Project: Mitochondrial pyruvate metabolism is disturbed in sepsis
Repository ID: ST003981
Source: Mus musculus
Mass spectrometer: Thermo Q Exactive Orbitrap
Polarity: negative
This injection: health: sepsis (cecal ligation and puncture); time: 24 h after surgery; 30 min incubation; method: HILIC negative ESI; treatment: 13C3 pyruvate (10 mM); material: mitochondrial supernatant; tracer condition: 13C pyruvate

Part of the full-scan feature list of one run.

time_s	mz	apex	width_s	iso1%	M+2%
1562	170.910	5.8e5	87	-	-
1562	397.233	3.7e5	57	-	-
1562	339.190	3.5e5	12	-	-
1562	327.191	3.0e5	25	-	-
1562	281.175	3.0e5	16	-	-
1563	314.232	9.3e5	49	-	-
1563	99.009	8.4e5	33	-	-
1563	291.170	7.6e5	16	-	-
1563	178.911	3.6e5	67	-	-
1563	561.402	3.0e5	12	-	-
1563	172.134	4.0e5	128	-	-
1563	271.202	3.4e5	69	-	-
1563	330.183	3.1e5	12	-	-
1564	492.344	3.5e5	22	-	-
1564	414.340	3.0e5	12	-	-
1564	296.205	4.0e5	29	-	-
1564	182.155	3.3e5	22	-	-
1564	279.170	3.0e5	12	-	-
1565	338.268	3.0e5	14	-	-
1565	421.269	3.0e5	13	-	-
1566	258.170	3.2e5	15	-	-
1566	354.226	8.0e6	20	-	-
1566	469.364	4.2e5	41	-	-
1566	159.066	3.5e5	56	-	-
1567	187.134	8.5e5	17	-	-
1567	237.136	5.2e5	31	-	-
1567	350.195	4.0e5	101	-	-
1567	387.275	3.9e5	10	-	-
1568	322.201	8.2e5	24	-	-
1568	313.164	3.6e5	10	-	-
1568	385.305	3.8e6	32	21	-
1568	283.103	2.4e6	124	10	-
1568	355.230	1.6e6	18	-	-
1568	200.093	4.0e5	121	-	-
1568	257.194	3.5e5	21	-	-
1568	401.337	3.4e5	23	-	-
1568	334.177	3.3e5	16	-	-
1568	453.441	3.3e5	16	-	-
1568	485.196	3.2e5	9	-	-
1569	255.179	4.5e5	31	-	-
1569	381.311	3.3e5	22	-	-
1570	99.009	8.0e5	5	-	-
1570	346.258	3.2e5	20	-	-
1570	185.118	3.5e5	13	-	-
1571	239.067	2.2e6	12	-	-
1571	365.243	2.0e6	21	24	-
1571	359.209	4.5e5	17	-	-
1572	279.207	1.6e6	23	-	-
1572	194.155	9.1e5	21	-	-
1572	393.347	3.9e5	28	-	-
1573	326.196	2.1e6	136	21	-
1573	395.254	1.2e6	14	-	-
1573	225.160	3.0e5	17	-	-
1574	296.131	5.4e5	19	-	-
1574	167.071	3.6e5	22	-	-
1574	368.315	6.1e5	19	-	-
1575	383.253	5.3e6	21	22	-
1575	323.232	3.2e6	22	18	-
1575	327.235	1.6e6	20	-	-
1575	236.105	1.1e6	11	-	-
1575	221.154	7.8e5	13	-	-
1575	224.075	3.0e5	12	-	-
1575	351.227	5.5e5	49	-	-
1575	367.222	4.2e5	105	-	-
1575	354.263	3.8e5	16	-	-
1575	396.257	3.5e5	6	-	-
1576	320.198	8.9e5	16	-	-
1576	264.160	6.3e5	53	-	-
1576	303.227	3.9e5	14	-	-
1576	124.040	3.6e5	210	-	-
1577	224.129	3.5e6	26	13	-
1578	140.108	2.2e6	21	-	-
1578	143.127	5.0e5	12	-	-
1578	220.146	4.3e5	11	-	-
1578	368.279	3.1e5	24	-	-
1578	326.232	8.3e6	20	-	-
1578	183.186	1.7e6	14	-	-
1578	250.144	1.1e6	55	-	-
1578	250.180	1.1e6	45	-	-
1578	99.009	9.8e5	118	-	-
1578	251.176	5.4e5	18	-	-
1578	384.201	4.2e5	19	-	-
1578	302.188	3.0e5	8	-	-
1579	416.021	1.7e6	14	-	-
1579	381.238	6.5e5	106	-	-
1579	335.232	5.7e5	53	-	-
1580	227.176	1.7e6	17	-	-
1581	141.019	4.2e5	3	-	-
1582	315.191	7.2e5	24	-	-
1582	210.186	3.2e5	11	-	-
1583	239.165	6.0e5	21	-	-
1583	309.253	5.0e5	14	-	-
1583	816.574	3.0e5	16	-	-
1583	236.129	4.4e6	21	13	-
1583	363.227	1.1e6	20	-	-
1583	368.152	1.0e6	38	-	-
1583	309.169	4.5e5	13	-	-
1583	387.248	3.6e5	24	-	-
1583	357.209	3.4e5	10	-	-
1583	405.274	3.2e5	17	-	-
1584	325.248	5.4e5	51	-	-
1584	298.220	3.7e5	25	-	-
1584	403.236	3.3e5	12	-	-
1584	181.171	3.3e5	11	-	-
1585	167.108	3.8e5	22	-	-
1585	594.412	3.5e5	10	-	-
1586	296.222	6.0e5	21	-	-
1586	411.249	3.6e5	27	-	-
1586	86.061	3.3e5	7	-	-
1586	182.155	3.1e5	12	-	-
1586	239.128	3.6e6	14	15	-
1587	195.139	8.1e5	15	-	-
1587	283.201	4.1e5	16	-	-
1587	365.279	3.9e5	30	-	-
1587	311.233	1.7e6	26	19	-
1587	399.249	4.2e5	89	-	-
1588	343.258	6.2e6	26	19	-
1588	99.006	8.0e5	30	-	-
1588	377.243	4.0e5	15	-	-
1588	395.327	3.8e5	11	-	-
1588	223.133	3.5e5	10	-	-
1588	293.222	3.5e5	21	-	-
1589	371.253	6.9e6	17	20	-
1589	113.022	2.8e6	40	-	-
1589	306.170	2.1e6	17	19	-
1589	98.939	7.0e5	128	-	-
1589	254.212	6.1e5	21	-	-
1589	453.369	5.8e5	34	-	-
1589	407.254	5.7e5	14	-	-
1589	334.201	5.2e5	121	-	-
1589	538.386	3.6e5	8	-	-
1589	216.160	1.6e6	13	-	-
1589	240.196	6.7e5	18	-	-
1589	326.159	3.4e5	9	-	-
1590	340.211	6.1e6	61	19	-
1590	236.165	8.9e5	59	-	-
1590	388.316	6.0e5	11	-	-
1590	319.214	4.9e5	26	-	-
1590	347.209	4.4e5	18	-	-
1590	309.181	4.1e5	18	-	-
1590	194.082	3.4e5	7	-	-
1590	413.337	1.2e6	38	-	-
1590	246.980	5.3e5	21	-	-
1590	412.269	5.0e5	26	-	-
1590	449.265	4.3e5	24	-	-
1590	432.322	3.7e5	48	-	-
1590	285.189	3.2e5	17	-	-
1590	285.217	3.1e5	9	-	-
1591	427.280	4.5e6	17	24	-
1591	299.233	1.8e6	17	18	-
1591	366.227	7.7e5	123	-	-
1591	414.369	4.9e5	13	-	-
1591	251.152	3.9e5	21	-	-
1591	455.275	3.6e5	18	-	-
1591	509.360	2.6e6	15	25	-
1591	113.926	2.1e6	165	-	-
1591	320.179	1.3e6	17	-	-
1591	238.181	8.9e5	53	-	-
1591	380.254	8.5e5	18	-	-
1591	379.331	8.0e5	9	-	-
1591	329.214	7.9e5	25	-	-
1591	319.186	7.5e5	15	-	-
1591	238.217	6.2e5	11	-	-
1591	259.181	5.3e5	20	-	-
1591	499.375	4.5e5	10	-	-
1591	359.289	4.3e5	13	-	-
1591	380.206	3.2e5	70	-	-
1591	410.254	3.1e5	11	-	-
1592	199.145	6.9e6	16	-	-
1592	269.186	5.8e6	15	17	-
1592	116.921	4.9e6	184	-	-
1592	99.926	3.7e6	210	-	-
1592	308.146	1.6e6	34	-	-
1592	181.009	1.4e6	26	-	-
1592	370.222	1.1e6	37	-	-
1592	313.248	6.6e5	32	-	-
1592	496.339	5.7e5	14	-	-
1592	370.167	5.3e5	13	-	-
1592	305.162	4.4e5	14	-	-
1592	396.311	4.3e5	32	-	-
1592	507.344	4.0e5	8	-	-
1592	435.286	3.6e5	28	-	-
1592	241.155	3.6e5	18	-	-
1592	396.238	3.5e5	4	-	-
1592	442.316	3.5e5	5	-	-
1592	157.012	3.0e5	13	-	-
1593	329.207	9.6e5	16	-	-
1593	253.168	8.3e5	15	-	-
1593	413.264	5.2e5	77	-	-
1593	391.258	4.7e5	17	-	-
1593	358.241	3.1e5	18	-	-
1593	185.043	7.7e5	36	-	-
1593	277.027	6.8e5	13	-	-
1593	235.017	4.2e5	15	-	-
1593	279.178	3.9e5	15	-	-
1593	469.029	3.4e5	5	-	-
1594	127.001	5.5e6	30	-	-
1594	305.022	5.0e6	11	-	-
1594	328.211	4.4e6	30	-	-
1594	263.012	2.2e6	14	-	-
